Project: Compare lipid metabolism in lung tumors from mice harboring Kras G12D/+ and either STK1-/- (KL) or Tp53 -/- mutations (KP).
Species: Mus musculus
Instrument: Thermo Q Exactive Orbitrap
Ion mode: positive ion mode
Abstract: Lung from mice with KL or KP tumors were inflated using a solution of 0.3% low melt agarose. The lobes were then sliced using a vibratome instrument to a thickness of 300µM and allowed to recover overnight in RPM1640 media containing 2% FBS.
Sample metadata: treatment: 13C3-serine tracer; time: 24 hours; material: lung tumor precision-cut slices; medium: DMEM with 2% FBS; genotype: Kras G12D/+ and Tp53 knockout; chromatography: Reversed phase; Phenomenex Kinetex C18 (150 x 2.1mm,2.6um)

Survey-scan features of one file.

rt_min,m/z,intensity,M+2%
11.43,531.461,1.1e6,-
11.43,1625.082,5.4e5,92
11.43,785.605,4.5e6,10
11.43,897.771,3.8e6,-
11.43,591.534,3.7e6,-
11.43,735.572,1.1e6,-
11.43,1213.809,5.0e5,-
11.44,768.579,2.4e6,-
11.44,826.727,1.8e6,-
11.44,784.584,1.6e6,-
11.44,1534.083,1.3e6,-
11.44,1701.111,9.7e5,64
11.44,955.833,5.7e5,-
11.44,1628.091,5.2e5,-
11.45,745.585,9.7e5,-
11.45,763.548,7.4e5,-
11.46,903.810,5.2e6,26
11.46,950.816,1.6e6,-
11.46,842.590,1.5e6,-
11.46,898.778,1.2e6,-
11.46,825.692,1.2e6,-
11.46,1255.787,1.0e6,-
11.46,760.583,9.1e5,-
11.46,826.535,8.2e5,-
11.46,547.471,8.0e5,-
11.46,766.594,6.8e5,-
11.46,825.563,6.7e5,-
11.46,841.667,6.2e5,-
11.46,559.493,5.7e5,-
11.47,516.425,2.4e6,-
11.47,564.428,1.7e6,-
11.47,738.542,9.0e5,-
11.47,540.498,6.7e5,-
11.47,899.710,6.5e5,-
11.47,1619.107,5.8e5,-
11.47,932.768,5.3e5,-
11.47,1677.109,5.2e5,-
11.47,859.756,5.1e5,-
11.48,646.581,2.7e6,-
11.48,835.621,1.9e6,-
11.48,691.574,1.0e6,-
11.48,862.759,6.7e5,-
11.49,721.585,4.9e6,-
11.49,802.534,1.6e6,-
11.49,722.562,1.4e6,-
11.49,894.600,1.1e6,-
11.49,760.563,9.4e5,-
11.49,766.521,7.0e5,-
11.50,783.561,3.0e6,-
11.50,1510.083,2.2e6,-
11.50,746.533,2.0e6,-
11.50,1498.083,1.1e6,-
11.50,1448.068,1.0e6,57
11.50,666.506,1.0e6,-
11.50,918.605,8.4e5,-
11.50,1453.099,6.4e5,-
11.50,1227.826,6.3e5,-
11.50,589.554,6.1e5,-
11.50,1585.101,5.8e5,-
11.50,1474.082,2.6e6,42
11.50,1507.120,1.2e6,53
11.50,641.550,1.0e6,-
11.50,637.555,1.0e6,-
11.50,1479.113,9.5e5,58
11.51,1512.097,5.3e6,-
11.51,688.527,2.4e6,-
11.51,897.583,1.5e6,-
11.51,617.550,6.1e5,-
11.52,1433.104,5.6e6,46
11.52,864.639,1.3e6,-
11.52,1426.137,9.3e5,66
11.52,1584.099,5.6e5,-
11.53,681.522,4.3e6,-
11.53,636.496,3.7e6,-
11.53,1421.104,3.3e6,50
11.53,613.555,1.9e6,-
11.53,818.592,1.2e6,-
11.53,741.529,1.1e6,-
11.53,782.577,8.2e5,-
11.53,849.584,7.5e5,-
11.53,866.645,6.6e5,-
11.53,1458.106,5.2e5,-
11.54,873.583,2.1e6,-
11.54,776.541,1.7e6,-
11.54,1511.136,8.9e5,-
11.54,1418.077,7.5e5,-
11.54,685.565,5.9e5,-
11.54,748.585,5.3e5,-
11.54,901.579,5.2e5,-
11.55,712.526,2.2e6,-
11.55,776.579,2.1e6,-
11.55,1557.136,1.3e6,-
11.55,1533.135,1.2e6,58
11.55,1517.118,1.1e6,-
11.55,801.562,1.0e6,-
11.55,1610.115,8.6e5,-
11.55,1441.073,8.2e5,-
11.55,676.490,7.6e5,-
11.55,1559.141,7.5e5,-
11.55,1590.130,5.4e5,-
